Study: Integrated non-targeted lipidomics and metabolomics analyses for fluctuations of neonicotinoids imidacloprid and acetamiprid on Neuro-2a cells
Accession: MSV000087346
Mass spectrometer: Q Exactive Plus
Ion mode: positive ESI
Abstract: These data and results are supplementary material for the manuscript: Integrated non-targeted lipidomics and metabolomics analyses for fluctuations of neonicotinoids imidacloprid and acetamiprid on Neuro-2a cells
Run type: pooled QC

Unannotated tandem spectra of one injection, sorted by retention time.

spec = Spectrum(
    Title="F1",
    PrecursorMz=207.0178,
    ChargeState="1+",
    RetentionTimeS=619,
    x=[112.0874, 115.9644, 124.0872, 129.9799, 133.9748, 148.0869, 150.1026, 156.9908, 165.1135, 165.9911, 184.0018, 189.1137, 207.0176],
    i=[41, 1000, 42, 56, 828, 55, 42, 302, 67, 59, 222, 50, 48]
)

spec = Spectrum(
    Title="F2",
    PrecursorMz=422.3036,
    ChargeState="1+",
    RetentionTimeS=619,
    x=[80.9485, 82.9454, 90.9772, 98.1046, 110.0716, 149.0193, 153.9060, 158.9644, 162.9428, 171.1902, 196.8006, 216.9236, 294.0707, 360.2888, 362.3040, 375.3061, 376.3188, 392.3730],
    i=[651, 223, 1000, 103, 100, 58, 56, 486, 51, 61, 58, 100, 68, 78, 118, 355, 136, 61]
)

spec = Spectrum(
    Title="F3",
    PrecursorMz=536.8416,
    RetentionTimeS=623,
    x=[90.9773, 91.0580, 149.0453, 167.0557, 223.0636, 239.0951, 299.0621, 300.0626, 301.0608, 318.7933, 336.8029, 344.9765, 345.9778, 359.0281, 359.8186, 363.7913, 381.8014, 404.8162, 408.7867, 415.0367, 426.7984, 449.8150],
    i=[102, 193, 56, 531, 46, 120, 1000, 270, 70, 61, 173, 158, 48, 101, 53, 108, 199, 77, 54, 60, 174, 47]
)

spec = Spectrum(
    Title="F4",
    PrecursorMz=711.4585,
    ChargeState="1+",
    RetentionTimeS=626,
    x=[90.9772, 158.9644, 164.0083, 226.9516, 291.2327, 319.2244, 347.2197, 348.2225, 403.2461, 404.2512],
    i=[126, 84, 50, 55, 52, 49, 1000, 190, 257, 46]
)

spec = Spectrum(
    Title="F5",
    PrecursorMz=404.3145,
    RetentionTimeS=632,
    x=[62.9825, 71.9828, 80.9484, 90.9773, 112.0872, 132.9874, 163.0976, 184.8895, 189.0500, 200.8627, 250.9437, 267.0612, 285.8146, 296.0419, 309.8160, 318.7918, 328.0140, 336.8030, 350.8198, 354.8126, 358.3083, 359.3116, 359.8178, 360.3241, 404.3182],
    i=[45, 48, 58, 174, 46, 93, 43, 57, 46, 50, 43, 82, 117, 47, 81, 149, 354, 462, 60, 79, 1000, 201, 325, 63, 164]
)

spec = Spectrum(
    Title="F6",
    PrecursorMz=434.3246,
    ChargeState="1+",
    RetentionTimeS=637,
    x=[80.9486, 82.9457, 90.9772, 112.0872, 132.9873, 158.9642, 161.0182, 162.9981, 351.2518, 388.2808, 388.3182, 388.3577, 389.3182, 389.3680, 434.3220],
    i=[410, 159, 708, 65, 62, 164, 139, 74, 56, 73, 1000, 492, 219, 119, 234]
)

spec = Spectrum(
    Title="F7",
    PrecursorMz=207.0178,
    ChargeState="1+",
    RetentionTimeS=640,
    x=[115.9644, 129.9800, 133.9749, 148.0870, 150.1026, 156.9908, 165.1134, 165.9912, 184.0018, 189.1136, 207.0178],
    i=[1000, 48, 736, 52, 41, 245, 67, 56, 211, 48, 45]
)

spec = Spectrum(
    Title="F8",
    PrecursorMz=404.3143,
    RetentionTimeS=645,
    x=[62.9824, 71.9827, 80.9485, 90.9773, 97.0764, 110.0718, 132.9874, 136.0874, 148.0866, 187.0975, 189.0499, 200.8629, 219.8753, 267.0605, 285.8151, 296.0419, 308.8086, 309.8156, 318.7921, 328.0143, 336.8024, 354.8148, 358.3080, 359.3116, 359.8181, 360.3237, 404.3140],
    i=[61, 54, 124, 224, 46, 62, 101, 48, 60, 46, 54, 60, 69, 52, 121, 52, 58, 94, 142, 384, 529, 93, 1000, 206, 305, 72, 207]
)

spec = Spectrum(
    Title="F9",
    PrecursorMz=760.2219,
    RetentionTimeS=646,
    x=[86.0971, 91.0580, 114.0738, 167.0557, 184.0736, 185.0772, 225.0432, 239.0952, 299.0620, 300.0626, 301.0593, 359.0285, 360.0290],
    i=[61, 108, 52, 130, 1000, 158, 43, 71, 177, 98, 54, 78, 57]
)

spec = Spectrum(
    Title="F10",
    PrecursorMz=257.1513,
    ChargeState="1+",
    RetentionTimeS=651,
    x=[81.0455, 95.0610, 109.0764, 110.0717, 112.0875, 120.9875, 121.0765, 122.0717, 124.0873, 134.0716, 136.0871, 137.0822, 148.0870, 149.0821, 151.0979, 161.0820, 163.0980, 173.0824, 174.0779, 174.1026, 175.0980, 176.0932, 187.0978, 188.0931, 189.1140, 190.1087, 199.0982, 200.0926, 214.1093, 215.1046, 215.1294, 216.1263, 229.1201, 230.1403, 240.1253, 257.1529],
    i=[281, 354, 387, 543, 298, 603, 249, 421, 272, 459, 495, 368, 462, 518, 260, 382, 392, 459, 252, 385, 768, 463, 295, 366, 345, 298, 321, 269, 764, 558, 443, 736, 272, 313, 390, 1000]
)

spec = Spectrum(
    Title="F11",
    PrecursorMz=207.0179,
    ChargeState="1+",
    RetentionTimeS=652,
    x=[115.9644, 129.9800, 133.9749, 148.0870, 156.9908, 165.1135, 165.9912, 184.0018, 189.1137, 207.0177],
    i=[1000, 48, 742, 45, 254, 62, 56, 215, 46, 47]
)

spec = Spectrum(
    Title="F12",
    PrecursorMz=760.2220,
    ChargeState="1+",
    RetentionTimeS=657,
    x=[86.0971, 91.0580, 114.0737, 167.0557, 184.0736, 185.0772, 225.0431, 239.0952, 240.0957, 285.0099, 299.0620, 300.0623, 301.0594, 355.0699, 359.0287, 360.0293, 361.0264],
    i=[56, 197, 92, 224, 1000, 158, 71, 123, 50, 43, 325, 163, 84, 59, 154, 96, 51]
)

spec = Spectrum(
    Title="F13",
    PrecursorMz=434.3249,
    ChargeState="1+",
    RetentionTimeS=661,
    x=[71.9828, 80.9486, 82.9455, 89.0602, 90.9773, 96.9221, 98.9846, 110.0717, 112.0874, 136.0868, 158.9645, 160.9690, 161.0186, 162.9974, 351.2512, 388.2798, 388.3180, 388.3573, 389.3194, 389.3634, 434.3238],
    i=[93, 473, 219, 46, 967, 74, 77, 69, 45, 42, 262, 40, 243, 79, 44, 88, 1000, 524, 168, 67, 348]
)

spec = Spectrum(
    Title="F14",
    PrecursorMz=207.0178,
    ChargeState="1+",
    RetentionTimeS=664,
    x=[115.9644, 133.9748, 148.0870, 156.9908, 165.1135, 165.9912, 184.0018, 189.1137],
    i=[1000, 692, 47, 198, 64, 52, 198, 45]
)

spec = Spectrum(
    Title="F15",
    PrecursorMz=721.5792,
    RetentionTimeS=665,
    x=[59.0612, 86.0970, 90.9773, 96.9223, 146.9822, 158.9641, 184.0736, 185.0779, 226.9519, 397.2750, 398.2776, 721.5886],
    i=[49, 52, 110, 44, 47, 51, 1000, 88, 73, 811, 138, 42]
)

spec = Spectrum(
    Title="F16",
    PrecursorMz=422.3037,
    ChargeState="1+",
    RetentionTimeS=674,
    x=[69.0853, 80.9484, 82.9454, 90.9772, 98.1090, 112.0871, 158.9639, 161.0187, 216.9215, 246.2298, 360.2862, 362.3039, 375.3081],
    i=[274, 546, 206, 1000, 66, 81, 469, 55, 87, 51, 92, 105, 111]
)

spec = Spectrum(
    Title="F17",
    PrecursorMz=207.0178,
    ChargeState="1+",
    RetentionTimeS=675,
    x=[112.0874, 115.9644, 124.0872, 129.9799, 133.9748, 148.0869, 156.9908, 165.1134, 165.9911, 184.0018, 189.1137, 207.0178],
    i=[43, 1000, 43, 47, 746, 51, 250, 71, 54, 219, 52, 44]
)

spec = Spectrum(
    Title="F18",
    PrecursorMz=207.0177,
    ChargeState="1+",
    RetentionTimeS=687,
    x=[112.0873, 115.9644, 124.0871, 129.9799, 133.9748, 148.0868, 156.9907, 165.1134, 165.9910, 184.0017, 189.1136, 207.0176],
    i=[41, 1000, 42, 56, 824, 50, 290, 73, 55, 219, 54, 47]
)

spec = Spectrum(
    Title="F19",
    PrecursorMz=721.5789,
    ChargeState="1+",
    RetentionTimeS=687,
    x=[86.0969, 90.9773, 184.0736, 185.0769, 397.2750, 398.2790],
    i=[55, 60, 1000, 82, 708, 116]
)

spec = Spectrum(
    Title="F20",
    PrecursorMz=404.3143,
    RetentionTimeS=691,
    x=[62.9825, 68.9065, 68.9105, 71.9827, 80.9485, 90.9772, 110.0718, 132.9871, 184.8889, 267.0603, 285.8160, 296.0413, 309.8149, 318.7924, 328.0141, 336.8027, 354.8142, 358.3080, 359.3109, 359.8177, 360.3226, 404.3158],
    i=[45, 57, 46, 70, 87, 228, 45, 88, 49, 61, 105, 41, 82, 121, 344, 454, 71, 1000, 220, 222, 122, 204]
)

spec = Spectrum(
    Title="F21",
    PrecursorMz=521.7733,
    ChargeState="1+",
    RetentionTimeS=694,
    x=[90.9772, 252.2688, 264.2688, 265.2723, 282.2796],
    i=[85, 144, 1000, 279, 146]
)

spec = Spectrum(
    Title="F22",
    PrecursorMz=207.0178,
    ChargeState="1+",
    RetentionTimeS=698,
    x=[112.0874, 115.9644, 124.0872, 129.9799, 133.9748, 148.0870, 156.9908, 165.1134, 165.9911, 184.0018, 189.1136, 207.0177],
    i=[43, 1000, 45, 60, 835, 49, 310, 72, 56, 238, 49, 57]
)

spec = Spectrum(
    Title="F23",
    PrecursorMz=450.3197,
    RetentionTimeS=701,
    x=[80.9485, 90.9772, 96.9224, 98.9197, 107.9674, 118.9720, 120.9878, 132.9875, 158.9644, 161.0188, 308.8081, 315.1903, 318.7931, 326.8174, 334.8071, 336.8029, 349.8360, 357.2951, 357.8229, 358.3080, 359.3114, 359.8193, 360.3238, 361.3270, 381.8024, 403.3017, 404.3138, 405.3169, 450.3212],
    i=[120, 253, 83, 49, 69, 49, 49, 48, 53, 57, 115, 78, 56, 112, 98, 164, 73, 84, 66, 1000, 189, 87, 393, 51, 52, 61, 719, 144, 510]
)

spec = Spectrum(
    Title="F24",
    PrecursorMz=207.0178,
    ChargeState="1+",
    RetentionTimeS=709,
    x=[112.0873, 115.9644, 124.0873, 129.9800, 133.9749, 148.0868, 150.1026, 156.9908, 165.1134, 165.9913, 184.0018, 189.1137, 207.0178],
    i=[43, 1000, 42, 48, 780, 46, 40, 266, 68, 48, 219, 46, 46]
)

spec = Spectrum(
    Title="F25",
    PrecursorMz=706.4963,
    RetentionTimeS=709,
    x=[55.0301, 184.0736, 439.2039, 495.2664, 496.2700, 551.3291, 552.3323, 607.3916],
    i=[55, 505, 174, 1000, 227, 418, 116, 80]
)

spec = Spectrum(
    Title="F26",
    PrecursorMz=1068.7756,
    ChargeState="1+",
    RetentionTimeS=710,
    x=[360.3238, 361.3271, 406.3294, 407.3328, 685.4360, 686.4390],
    i=[1000, 138, 923, 151, 259, 81]
)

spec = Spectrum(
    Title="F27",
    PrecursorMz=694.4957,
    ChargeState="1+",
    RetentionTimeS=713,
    x=[55.0298, 184.0736, 439.2039, 495.2665, 496.2699, 551.3293, 552.3326, 607.3914],
    i=[65, 131, 162, 1000, 230, 454, 125, 97]
)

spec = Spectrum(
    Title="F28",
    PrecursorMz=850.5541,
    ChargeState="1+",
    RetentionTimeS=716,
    x=[86.0971, 146.9819, 188.0086, 577.5195, 578.5229, 599.5015, 600.5055],
    i=[245, 1000, 64, 183, 59, 324, 104]
)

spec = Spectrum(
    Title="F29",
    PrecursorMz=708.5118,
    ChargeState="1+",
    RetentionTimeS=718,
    x=[55.0300, 184.0735, 439.2039, 440.2070, 495.2664, 496.2697, 497.2741, 551.3292, 552.3330, 607.3915, 608.3960],
    i=[52, 94, 155, 69, 1000, 468, 54, 415, 207, 96, 54]
)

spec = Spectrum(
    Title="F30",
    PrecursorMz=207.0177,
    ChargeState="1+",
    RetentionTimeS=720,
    x=[112.0873, 115.9644, 124.0872, 129.9799, 133.9748, 148.0870, 156.9908, 165.1136, 165.9912, 184.0018, 189.1136, 207.0175],
    i=[43, 1000, 44, 44, 747, 51, 253, 65, 56, 201, 51, 43]
)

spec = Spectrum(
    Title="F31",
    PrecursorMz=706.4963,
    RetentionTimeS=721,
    x=[55.0301, 184.0736, 185.0773, 439.2036, 495.2663, 496.2701, 551.3290, 552.3336, 607.3922],
    i=[52, 732, 44, 184, 1000, 227, 433, 109, 83]
)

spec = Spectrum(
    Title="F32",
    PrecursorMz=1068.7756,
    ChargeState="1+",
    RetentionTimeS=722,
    x=[146.9819, 360.3237, 361.3269, 406.3294, 407.3325, 685.4360, 686.4402],
    i=[118, 1000, 140, 956, 133, 272, 85]
)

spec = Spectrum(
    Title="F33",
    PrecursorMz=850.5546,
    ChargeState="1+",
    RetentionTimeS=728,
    x=[86.0970, 146.9818, 188.0084, 577.5193, 578.5235, 599.5013, 600.5046, 723.4922],
    i=[245, 1000, 58, 196, 60, 370, 119, 46]
)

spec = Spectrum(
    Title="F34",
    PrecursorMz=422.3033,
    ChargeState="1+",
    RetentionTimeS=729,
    x=[51.0599, 73.0852, 80.9485, 81.8696, 82.9456, 90.9771, 92.8900, 96.1327, 97.0771, 98.0044, 98.1050, 132.0198, 158.9644, 161.0185, 192.9803, 216.9234, 242.8406, 269.3146, 274.8251, 294.0707, 360.2860, 362.3026, 375.3074, 376.3198, 422.2978],
    i=[49, 60, 547, 55, 115, 1000, 54, 52, 57, 51, 400, 55, 594, 72, 64, 72, 72, 66, 65, 80, 80, 198, 134, 102, 67]
)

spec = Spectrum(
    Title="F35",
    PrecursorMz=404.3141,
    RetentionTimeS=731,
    x=[62.9826, 80.9485, 82.9453, 90.9772, 110.0719, 132.9877, 189.0503, 267.0594, 285.8160, 296.0423, 309.8164, 318.7912, 328.0138, 336.8029, 337.8055, 354.8135, 358.3082, 359.3108, 359.8180, 360.3227, 404.3155],
    i=[50, 87, 60, 244, 52, 90, 59, 56, 120, 52, 53, 132, 375, 527, 50, 70, 1000, 205, 292, 63, 216]
)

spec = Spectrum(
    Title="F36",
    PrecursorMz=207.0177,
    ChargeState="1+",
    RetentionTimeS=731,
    x=[115.9643, 129.9798, 133.9747, 148.0868, 156.9907, 165.1134, 165.9910, 184.0016, 207.0175],
    i=[1000, 53, 813, 43, 293, 63, 60, 226, 53]
)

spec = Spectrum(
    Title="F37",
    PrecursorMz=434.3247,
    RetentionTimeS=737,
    x=[71.9828, 80.9485, 82.9455, 90.9772, 97.0768, 98.9846, 110.0715, 132.9875, 150.1022, 158.9642, 161.0188, 162.9978, 351.2516, 388.2802, 388.3178, 388.3577, 389.3195, 389.3612, 434.3242],
    i=[118, 407, 167, 1000, 43, 106, 85, 40, 43, 256, 243, 128, 43, 69, 883, 454, 227, 81, 312]
)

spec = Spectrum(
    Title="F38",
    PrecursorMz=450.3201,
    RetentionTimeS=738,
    x=[71.9830, 80.9485, 90.9772, 96.9224, 98.9198, 106.9511, 107.9672, 108.9494, 120.9878, 132.9877, 158.9646, 161.0193, 308.8077, 315.1925, 318.7922, 326.8184, 334.8092, 336.8032, 349.8350, 357.2958, 357.8250, 358.3083, 359.3112, 359.8193, 360.3240, 361.3301, 365.2324, 381.8018, 403.3055, 404.3145, 405.3173, 450.3226],
    i=[54, 97, 285, 88, 49, 71, 93, 58, 79, 41, 77, 62, 173, 63, 86, 149, 65, 206, 94, 81, 61, 1000, 216, 119, 325, 65, 48, 69, 62, 676, 144, 521]
)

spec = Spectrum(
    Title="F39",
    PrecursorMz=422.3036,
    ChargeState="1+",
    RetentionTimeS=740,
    x=[80.9485, 82.9456, 90.9771, 98.1046, 149.0188, 158.9642, 216.9227, 218.9207, 226.9514, 282.8825, 360.2871, 361.2890, 362.3015, 375.3072],
    i=[673, 276, 1000, 246, 42, 691, 221, 83, 62, 46, 87, 43, 63, 57]
)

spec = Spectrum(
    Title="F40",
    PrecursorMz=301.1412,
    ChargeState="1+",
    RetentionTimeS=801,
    x=[197.8913, 206.8879, 208.8832, 209.8897, 215.9016, 219.9483, 220.8833, 224.8983, 226.8940, 235.8705, 236.8778, 238.9159, 241.8818, 248.8788, 249.8843, 251.8853, 253.8809, 254.8859, 255.8821, 267.8968, 276.8982, 278.8206, 278.8734, 301.1415],
    i=[195, 137, 113, 44, 454, 41, 46, 493, 107, 105, 83, 84, 102, 105, 40, 135, 1000, 150, 59, 211, 299, 80, 44, 157]
)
